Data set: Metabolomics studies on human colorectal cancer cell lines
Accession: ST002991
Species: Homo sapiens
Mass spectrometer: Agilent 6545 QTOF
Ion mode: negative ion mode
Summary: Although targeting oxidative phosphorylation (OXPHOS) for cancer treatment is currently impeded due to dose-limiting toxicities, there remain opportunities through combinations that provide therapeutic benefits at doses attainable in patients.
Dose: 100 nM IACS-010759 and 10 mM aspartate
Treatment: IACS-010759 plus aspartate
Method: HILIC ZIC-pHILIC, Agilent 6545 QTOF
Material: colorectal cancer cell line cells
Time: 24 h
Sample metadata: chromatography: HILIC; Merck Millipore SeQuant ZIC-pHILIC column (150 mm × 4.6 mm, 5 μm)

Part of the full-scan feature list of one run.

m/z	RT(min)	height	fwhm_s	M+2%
342.025	2.08	1.2e4	24	-
206.010	2.08	1.1e4	6	-
417.074	2.09	9.7e5	4	3
435.086	2.09	2.1e5	7	5
234.004	2.09	1.5e5	9	2
234.022	2.09	8.0e4	9	-
416.088	2.09	6.3e4	5	-
190.014	2.09	6.1e4	9	-
329.092	2.09	6.0e4	6	-
373.082	2.09	5.6e4	6	-
434.100	2.09	5.6e4	7	-
389.076	2.09	4.4e4	5	-
146.025	2.09	4.3e4	8	-
326.031	2.09	4.0e4	8	-
252.034	2.09	3.9e4	14	-
616.065	2.09	3.8e4	6	-
799.132	2.09	3.5e4	5	16
190.031	2.09	3.3e4	8	-
329.113	2.09	2.9e4	5	-
373.102	2.09	2.9e4	6	-
817.144	2.09	2.9e4	7	15
708.093	2.09	2.6e4	5	-
391.095	2.09	2.5e4	6	-
389.098	2.09	2.2e4	5	-
717.101	2.09	2.0e4	4	-
146.040	2.09	1.9e4	8	-
138.020	2.09	1.9e4	6	-
508.064	2.09	1.8e4	5	-
617.086	2.09	1.8e4	5	-
608.105	2.09	1.7e4	5	-
726.105	2.09	1.6e4	5	-
599.151	2.09	1.5e4	5	-
407.089	2.09	1.5e4	5	-
233.020	2.09	1.5e4	8	-
617.165	2.09	1.4e4	5	-
344.041	2.09	1.3e4	13	-
516.570	2.09	1.3e4	6	-
426.083	2.09	1.3e4	5	-
451.080	2.09	1.3e4	8	-
477.732	2.09	1.2e4	5	-
716.605	2.09	1.1e4	4	-
507.562	2.09	1.1e4	7	-
1016.132	2.09	1.1e4	5	32
189.031	2.09	1.0e4	6	-
508.109	2.09	1.0e4	5	-
547.078	2.09	9.9e3	6	-
164.035	2.09	9.9e3	14	-
298.035	2.09	9.7e3	5	-
835.156	2.09	9.4e3	7	-
252.015	2.10	7.9e4	14	4
433.066	2.10	3.7e4	7	-
416.110	2.10	3.3e4	6	-
433.089	2.10	1.8e4	7	-
326.051	2.10	1.7e4	10	-
635.078	2.10	9.6e3	7	-
224.020	2.10	9.0e3	9	-
252.998	2.12	1.7e4	14	-
131.013	2.66	1.2e4	53	-
352.076	2.71	9.8e3	52	-
471.942	2.83	9.4e3	57	-
252.034	3.03	9.9e3	8	-
146.025	3.04	1.0e4	9	-
906.631	3.09	9.2e3	9	25
904.617	3.10	1.4e4	9	-
778.514	3.11	3.7e4	11	20
888.609	3.11	1.7e4	16	39
866.501	3.16	9.2e3	19	-
786.527	3.18	1.8e4	32	-
884.535	3.19	1.0e4	24	-
863.564	3.20	8.8e4	24	17
885.547	3.20	5.0e4	22	-
836.537	3.20	4.1e4	24	-
887.563	3.20	4.0e4	22	-
745.499	3.20	1.3e4	21	-
489.276	3.20	9.7e3	20	-
833.518	3.21	3.0e4	22	-
773.532	3.21	2.7e4	26	-
865.499	3.21	1.6e4	20	-
760.512	3.22	4.4e4	34	-
915.595	3.22	1.2e4	18	-
473.282	3.23	2.3e5	21	6
835.532	3.23	7.8e4	24	-
788.543	3.23	7.0e4	29	-
474.308	3.23	3.4e4	13	-
859.532	3.23	1.6e4	24	-
837.541	3.23	1.5e4	22	13
889.573	3.23	1.1e4	16	-
787.531	3.23	9.5e3	30	-
861.548	3.24	4.2e4	23	-
883.532	3.24	2.0e4	23	-
807.500	3.24	1.8e4	28	25
774.539	3.25	2.5e4	34	-
530.464	3.27	1.8e4	25	-
533.386	3.27	8.8e3	25	-
655.420	3.28	1.4e4	20	16
732.482	3.28	1.0e4	37	-
529.485	3.29	2.2e4	10	-
253.234	3.29	1.5e4	29	-
762.519	3.29	9.7e3	43	-
473.399	3.30	6.2e4	28	7
